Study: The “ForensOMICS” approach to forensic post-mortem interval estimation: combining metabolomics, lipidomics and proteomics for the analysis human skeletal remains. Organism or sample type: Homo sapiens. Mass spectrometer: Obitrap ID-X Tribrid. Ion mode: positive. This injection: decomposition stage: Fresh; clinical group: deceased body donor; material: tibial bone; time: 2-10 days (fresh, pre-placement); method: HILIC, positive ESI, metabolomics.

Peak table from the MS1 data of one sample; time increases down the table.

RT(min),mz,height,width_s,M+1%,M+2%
3.45,184.107,5.8e4,7,-,-
3.45,946.151,5.6e4,14,-,-
3.45,144.102,4.8e4,4,-,-
3.45,255.133,4.6e4,5,-,-
3.45,888.109,4.4e4,13,-,-
3.46,294.142,1.1e5,6,-,-
3.47,139.086,5.6e4,5,-,-
3.48,210.084,2.5e5,5,-,-
3.48,453.343,9.4e4,7,-,-
3.48,131.081,6.2e4,6,-,-
3.48,153.063,5.8e4,5,-,-
3.48,167.081,5.5e4,6,-,-
3.49,265.118,1.7e5,5,-,-
3.49,213.123,1.3e5,12,-,-
3.49,121.039,9.7e4,5,-,-
3.49,287.159,6.9e4,6,-,-
3.49,287.099,6.8e4,6,-,-
3.49,270.108,6.7e4,13,-,-
3.49,246.977,4.4e4,4,-,-
3.50,102.055,1.8e5,4,-,-
3.50,800.057,1.2e5,28,-,-
3.50,596.508,9.0e4,11,29,-
3.50,229.098,8.8e4,3,-,-
3.50,142.097,8.0e4,5,-,-
3.50,114.055,6.7e4,6,-,-
3.51,324.116,2.6e5,4,10,-
3.51,770.548,2.4e5,10,-,-
3.51,904.691,2.2e5,13,-,-
3.51,777.542,2.1e5,14,-,-
3.51,282.144,1.9e5,5,-,-
3.51,608.384,1.8e5,14,29,-
3.51,992.743,1.7e5,6,52,-
3.51,227.102,1.6e5,5,-,-
3.51,858.099,1.5e5,10,28,-
3.51,728.587,1.4e5,10,-,-
3.51,880.111,1.2e5,6,-,-
3.51,640.534,1.2e5,6,31,-
3.51,817.642,8.5e4,12,-,-
3.51,578.412,8.5e4,14,-,-
3.51,865.595,8.1e4,3,-,-
3.51,152.081,7.8e4,4,-,-
3.51,254.149,7.3e4,5,-,-
3.51,521.334,7.1e4,25,-,-
3.51,199.107,6.9e4,6,-,-
3.51,556.441,6.8e4,6,-,-
3.51,833.637,6.3e4,12,-,-
3.51,740.462,6.1e4,7,-,-
3.51,283.212,6.1e4,5,-,-
3.51,288.095,6.0e4,10,-,-
3.51,177.077,5.9e4,5,-,-
3.51,554.832,5.7e4,4,-,-
3.51,815.075,5.4e4,7,-,-
3.51,892.539,4.9e4,9,-,-
3.51,655.879,4.6e4,4,-,-
3.51,598.419,4.5e4,5,-,-
3.51,844.584,4.5e4,11,-,-
3.51,318.144,4.4e4,2,-,-
3.51,665.795,4.2e4,10,96,-
3.51,185.128,4.2e4,8,-,-
3.51,483.407,4.1e4,9,-,-
3.51,347.192,4.0e4,5,-,-
3.51,553.485,4.0e4,7,-,-
3.51,757.034,4.0e4,17,-,-
3.52,138.066,8.2e4,6,-,-
3.52,528.313,5.9e4,6,-,-
3.52,311.134,5.7e4,5,-,-
3.53,276.170,1.1e5,5,-,-
3.53,469.862,4.1e4,29,-,-
3.54,748.535,2.9e5,14,-,-
3.54,594.444,2.8e5,7,-,-
3.54,799.555,2.1e5,3,-,-
3.54,557.913,2.1e5,31,70,-
3.54,836.085,2.1e5,13,53,-
3.54,814.574,1.8e5,2,-,-
3.54,553.724,1.6e5,3,65,-
3.54,563.736,1.5e5,2,-,-
3.54,111.091,1.4e5,7,-,-
3.54,821.568,1.3e5,9,45,-
3.54,705.010,1.2e5,6,-,-
3.54,832.633,1.2e5,13,-,-
3.54,599.378,1.2e5,9,81,-
3.54,568.733,1.1e5,7,-,-
3.54,552.685,1.1e5,3,-,-
3.54,511.326,1.0e5,5,-,-
3.54,844.082,9.4e4,5,-,-
3.54,612.425,8.6e4,4,-,-
3.54,468.388,7.9e4,9,-,-
3.54,345.231,7.7e4,5,-,-
3.54,923.636,7.6e4,3,-,-
3.54,512.415,7.5e4,11,-,-
3.54,314.170,7.4e4,12,-,-
3.54,793.062,7.4e4,6,-,-
3.54,113.107,7.1e4,6,-,-
3.54,583.743,6.0e4,7,-,-
3.54,572.932,6.0e4,13,-,-
3.54,666.466,5.9e4,5,-,-
3.54,642.110,5.7e4,8,-,-
3.54,464.430,5.5e4,34,-,-
3.54,278.111,5.4e4,9,-,-
3.54,646.968,5.1e4,4,-,-
3.54,408.368,5.0e4,31,-,-
3.54,318.213,4.9e4,5,-,-
3.54,735.022,4.8e4,7,-,-
3.54,697.438,4.8e4,5,-,-
3.54,716.435,4.6e4,28,-,-
3.54,644.407,4.5e4,8,-,-
3.54,380.337,4.5e4,28,-,-
3.54,170.128,4.5e4,3,-,-
3.54,537.534,4.5e4,29,-,-
3.54,172.152,4.4e4,25,-,-
3.54,577.867,4.3e4,16,-,-
3.54,538.344,4.2e4,13,-,-
3.54,627.435,4.1e4,9,-,-
3.54,386.239,4.1e4,9,-,-
3.54,392.373,4.0e4,20,-,-
3.54,658.508,4.0e4,2,-,-
3.56,273.155,1.0e5,6,-,-
3.56,266.112,8.4e4,12,-,-
3.57,256.128,3.0e5,6,11,-
3.57,295.137,1.9e5,8,19,-
3.57,179.970,9.4e4,5,-,-
3.57,524.707,7.7e4,6,-,-
3.57,331.208,4.2e4,6,-,-
3.59,187.057,1.5e5,7,-,-
3.59,197.091,5.6e4,7,-,-
3.59,333.299,4.3e4,28,-,-
3.59,442.265,4.1e4,9,-,-
3.60,140.081,5.5e4,6,-,-
3.60,398.203,4.8e4,5,-,-
3.61,215.102,9.7e4,5,-,-
3.61,479.309,4.1e4,12,-,-
3.62,513.816,1.9e5,11,-,-
3.62,229.118,1.2e5,6,-,-
3.62,511.822,4.9e4,10,-,-
3.62,451.179,4.0e4,3,-,-
3.63,251.100,2.2e5,5,-,-
3.63,237.084,1.5e5,5,-,-
3.63,242.113,8.2e4,33,-,-
3.63,357.224,8.1e4,5,-,-
3.63,140.070,7.8e4,11,-,-
3.63,205.961,7.1e4,10,-,-
3.63,465.195,6.9e4,3,-,-
3.63,420.185,4.7e4,5,-,-
3.63,169.097,4.0e4,13,-,-
3.63,571.853,4.0e4,9,-,-
3.64,573.848,1.8e5,10,-,-
3.64,281.124,8.7e4,5,-,-
3.65,349.183,1.6e5,5,-,-
3.65,393.209,1.5e5,6,19,-
3.65,305.156,1.5e5,6,-,-
3.65,437.235,1.4e5,4,19,-
3.65,481.261,1.1e5,7,-,-
3.65,525.287,7.3e4,7,51,-
3.65,453.209,6.8e4,5,-,-
3.65,497.235,5.7e4,7,-,-
3.65,409.183,5.7e4,5,-,-
3.65,365.157,5.2e4,6,-,-
3.65,541.261,4.4e4,6,-,-
3.66,321.152,1.7e5,5,-,-
3.66,261.130,1.1e5,5,-,-
3.66,299.171,9.8e4,9,-,-
3.66,226.068,9.4e4,5,-,-
3.66,289.186,9.2e4,5,-,-
3.66,217.104,8.9e4,8,-,-
3.66,268.128,8.2e4,8,-,-
3.66,237.999,5.6e4,6,-,-
3.66,475.325,5.0e4,6,-,-
3.66,569.313,4.9e4,7,-,-
3.66,269.089,4.2e4,4,-,-
3.66,186.076,4.2e4,8,-,-
3.66,349.148,4.1e4,6,-,-
3.67,290.110,1.4e5,4,-,-
3.67,322.137,1.2e5,6,-,-
3.67,188.128,1.1e5,6,-,-
3.67,524.371,9.0e4,8,-,-
3.68,300.155,1.4e5,6,15,-
3.68,219.988,9.8e4,5,-,-
3.68,173.462,9.0e4,7,-,-
3.68,225.123,7.4e4,5,-,-
3.68,126.066,5.3e4,6,-,-
3.68,414.321,4.4e4,29,-,-
3.69,177.967,7.6e4,7,-,-
3.69,307.137,7.5e4,6,-,-
3.69,527.843,5.3e4,10,-,-
3.69,197.128,4.6e4,6,-,-
3.69,337.149,4.2e4,7,-,-
3.70,215.175,1.1e5,6,-,-
3.70,217.154,9.2e4,7,-,-
3.70,122.071,7.6e4,6,-,-
3.70,123.964,3.9e4,40,-,-
3.71,206.174,4.3e4,3,-,-
3.72,116.070,2.2e5,6,-,-
3.72,114.102,1.3e5,2,-,-
3.72,285.155,5.0e4,6,-,-
3.72,158.128,4.2e4,4,-,-
3.73,252.095,7.1e4,6,-,-
3.73,244.128,4.7e4,8,-,-
3.73,612.425,4.1e4,9,-,-
3.74,141.065,2.0e5,4,-,-
3.74,308.121,1.4e5,5,-,-
